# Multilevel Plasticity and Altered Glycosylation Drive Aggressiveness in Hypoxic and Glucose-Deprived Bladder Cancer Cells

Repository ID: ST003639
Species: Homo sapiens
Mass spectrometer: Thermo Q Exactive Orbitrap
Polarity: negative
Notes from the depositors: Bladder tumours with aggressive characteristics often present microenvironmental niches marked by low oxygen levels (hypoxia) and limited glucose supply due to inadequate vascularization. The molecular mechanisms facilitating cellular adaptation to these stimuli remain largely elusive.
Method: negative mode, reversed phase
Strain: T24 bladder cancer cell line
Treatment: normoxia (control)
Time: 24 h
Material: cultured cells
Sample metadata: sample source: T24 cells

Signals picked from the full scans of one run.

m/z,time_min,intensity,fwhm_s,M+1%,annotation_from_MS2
228.861,0.83,1.2e6,6,-,
272.843,0.83,1.2e6,5,-,
333.060,0.83,1.2e6,13,-,
168.857,0.83,1.1e6,5,-,
183.963,0.83,1.0e6,5,-,
112.895,0.83,1.0e6,5,-,
362.750,0.83,1.0e6,6,-,
348.821,0.83,9.1e5,11,-,
230.858,0.83,9.1e5,5,-,
82.971,0.83,8.8e5,12,-,
136.917,0.83,8.6e5,15,-,
287.988,0.83,8.5e5,4,-,
243.967,0.83,8.3e5,7,-,
281.979,0.83,8.2e5,5,-,
189.989,0.83,8.0e5,5,-,
277.034,0.83,7.6e5,6,-,
243.958,0.83,7.1e5,7,-,
221.060,0.83,7.0e5,6,-,
308.100,0.84,2.1e6,6,-,
274.888,0.84,1.7e6,16,-,
662.104,0.84,1.4e6,5,-,
540.056,0.84,1.2e6,3,-,
290.862,0.84,1.2e6,12,-,
244.023,0.84,9.7e5,8,-,
760.081,0.84,7.1e5,6,-,
698.081,0.84,7.0e5,5,-,
346.057,0.86,3.8e7,5,10,C10H13N5O7P-
323.030,0.86,2.4e7,7,10,
135.030,0.86,7.7e6,7,6,
444.034,0.86,4.8e6,5,10,
404.016,0.86,3.4e6,3,9,
421.007,0.86,2.5e6,7,15,
466.016,0.86,1.9e6,5,-,
191.020,0.86,1.2e6,6,-,
419.990,0.86,1.2e6,5,-,
171.007,0.86,1.2e6,8,-,
275.089,0.86,9.3e5,5,-,
442.989,0.86,7.6e5,7,-,
133.013,0.88,4.0e7,5,-,
320.063,0.88,1.3e7,4,12,C11H14NO10-
362.052,0.88,1.0e7,7,-,
89.023,0.88,7.1e6,5,-,
302.053,0.88,6.1e6,4,-,
267.074,0.88,2.4e6,5,-,
342.045,0.88,2.0e6,4,-,
111.019,0.88,1.3e6,8,-,
188.056,0.88,9.5e5,5,-,
440.023,0.88,7.4e5,4,-,
358.019,0.88,7.0e5,4,-,
96.969,0.90,4.3e7,5,-,
132.946,0.90,6.5e6,12,-,
134.943,0.90,2.3e6,11,-,
197.799,0.90,9.0e5,11,-,
224.866,0.90,8.2e5,7,-,
197.800,0.90,8.0e5,11,-,
259.809,0.90,7.9e5,13,-,
257.812,0.90,7.8e5,15,-,
216.929,0.92,4.5e6,15,-,
232.903,0.92,1.9e6,13,-,
146.982,0.92,1.9e6,11,-,
198.918,0.92,1.6e6,15,-,
336.888,0.92,1.0e6,13,-,
206.870,0.92,7.8e5,18,-,
89.023,0.95,5.7e7,8,4,
194.946,0.95,6.0e6,12,-,
176.936,0.95,4.3e6,12,-,
314.906,0.95,1.6e6,10,-,
125.000,0.95,1.4e6,6,-,
187.001,0.95,1.4e6,6,-,
222.843,0.95,1.1e6,16,11,
284.843,0.95,8.9e5,13,-,
159.845,0.95,8.0e5,18,-,
160.842,0.97,7.2e7,7,-,
96.969,0.97,4.5e7,9,-,
158.846,0.97,4.3e6,13,-,
78.958,0.97,3.7e6,14,-,
290.969,0.97,2.5e6,11,-,
606.077,0.97,2.2e6,9,23,
565.050,0.97,1.6e6,9,17,Uridine diphosphate glucose; C15H24N2O17P2 [M-H]-
229.012,0.97,7.5e5,16,-,
162.839,0.99,6.6e7,13,3,
96.959,0.99,1.1e7,11,-,
166.833,0.99,2.5e6,14,-,
115.003,0.99,2.3e6,8,-,
161.842,0.99,2.0e6,20,8,
216.919,0.99,1.6e6,10,-,
154.918,0.99,9.4e5,8,-,
112.985,1.01,2.4e6,22,-,
215.886,1.01,1.8e6,13,-,
117.018,1.01,1.2e6,9,-,
186.865,1.05,8.6e5,21,-,
119.946,1.07,1.1e6,15,-,
255.823,1.09,3.9e6,16,-,
257.820,1.09,3.7e6,16,-,
259.817,1.09,1.2e6,17,-,
102.956,1.11,1.0e6,16,-,
179.842,1.14,1.4e6,13,-,
177.845,1.14,1.4e6,13,-,
164.957,1.14,7.6e5,17,-,
205.840,1.16,1.1e7,12,-,
157.863,1.16,1.5e6,24,-,
163.846,1.16,1.1e6,12,-,
207.837,1.18,1.0e7,12,-,
209.834,1.18,3.3e6,12,2,
187.873,1.18,2.0e6,12,-,
189.870,1.18,1.3e6,10,-,
161.849,1.18,1.2e6,12,-,
125.872,1.18,1.2e6,14,-,
159.860,1.18,8.6e5,27,-,
127.869,1.18,8.2e5,14,-,
128.877,1.18,7.7e5,13,-,
168.949,1.18,7.5e5,16,-,
215.869,1.20,2.0e6,10,-,
180.899,1.20,1.3e6,13,-,
217.866,1.20,1.2e6,10,-,
178.978,1.22,4.3e6,10,-,
174.956,1.22,2.0e6,8,-,
207.931,1.22,1.9e6,9,-,
150.982,1.22,1.9e6,12,-,
170.870,1.22,1.7e6,13,-,
197.902,1.22,1.4e6,9,-,
164.927,1.22,1.4e6,12,-,
126.880,1.22,1.3e6,13,-,
172.868,1.22,1.2e6,12,-,
146.938,1.22,1.2e6,9,-,
136.909,1.22,8.1e5,13,-,
306.078,1.29,1.0e8,5,11,
346.057,1.29,2.6e7,5,10,C10H13N5O7P-
135.030,1.29,2.4e7,5,6,C5H3N4O-
128.035,1.29,1.2e7,5,6,C5H6NO3-
323.030,1.29,1.2e7,5,11,
362.052,1.29,8.9e6,5,12,
231.968,1.29,8.3e6,4,4,
147.029,1.29,8.2e6,4,-,C5H7O5-
279.040,1.29,7.2e6,4,-,
201.038,1.29,3.9e6,5,8,
347.041,1.29,3.4e6,5,8,
328.060,1.29,3.2e6,6,10,
111.019,1.29,2.4e6,5,-,
281.037,1.29,2.2e6,4,-,
333.095,1.29,2.2e6,4,-,
359.997,1.29,2.1e6,5,9,
358.989,1.29,2.0e6,4,-,
404.045,1.29,1.8e6,4,-,
232.976,1.29,1.8e6,5,-,
129.019,1.29,1.6e6,4,-,
187.001,1.29,1.5e6,6,-,
662.105,1.29,1.5e6,4,25,
243.063,1.29,1.5e6,4,-,
323.009,1.29,1.5e6,4,-,
307.036,1.29,1.4e6,4,-,
304.080,1.29,1.3e6,4,-,
404.055,1.29,1.1e6,4,-,
321.051,1.29,1.0e6,4,-,
540.056,1.29,1.0e6,4,-,
395.974,1.29,9.7e5,5,-,
420.068,1.29,8.8e5,4,-,
568.967,1.29,8.8e5,4,-,
272.090,1.29,8.5e5,4,-,
267.945,1.29,7.8e5,6,-,
579.029,1.29,7.7e5,13,19,
344.033,1.29,7.5e5,5,-,
160.061,1.29,7.5e5,4,-,
426.024,1.29,7.5e5,6,-,
171.008,1.29,7.4e5,5,-,
444.036,1.29,7.3e5,4,-,
434.056,1.29,7.3e5,4,-,
179.056,1.29,7.0e5,5,-,
89.023,1.31,1.0e8,5,7,
320.063,1.31,2.4e7,5,11,C11H14NO10-
302.053,1.31,1.0e7,5,13,C11H12NO9-
203.014,1.31,5.7e6,5,7,
146.982,1.31,1.8e6,9,-,
180.066,1.31,1.5e6,5,-,
342.045,1.31,1.3e6,6,-,C11H13NNaO10-
240.052,1.31,9.4e5,5,-,
208.983,1.31,8.2e5,8,-,
263.009,1.31,8.2e5,6,-,
252.980,1.31,7.9e5,6,-,
217.012,1.31,7.0e5,5,-,
178.920,1.33,4.7e6,9,3,
213.889,1.33,4.5e6,12,-,
214.897,1.33,2.9e6,9,-,
215.887,1.33,2.9e6,12,-,
216.894,1.33,1.9e6,8,-,
188.949,1.33,1.4e6,10,-,
157.011,1.33,9.8e5,12,-,
174.002,1.33,7.2e5,9,-,
241.917,1.33,7.0e5,6,-,
176.998,1.35,1.1e6,15,-,
218.983,1.35,9.9e5,25,-,
303.084,1.35,8.7e5,7,-,
115.003,1.37,2.7e6,7,-,
130.087,1.46,9.4e6,6,7,
117.019,1.46,7.3e6,6,5,
267.074,1.46,7.2e6,6,11,
276.019,1.46,1.4e6,8,9,
303.051,1.46,9.1e5,6,-,
255.961,1.46,8.9e5,6,-,
265.990,1.46,8.6e5,8,-,
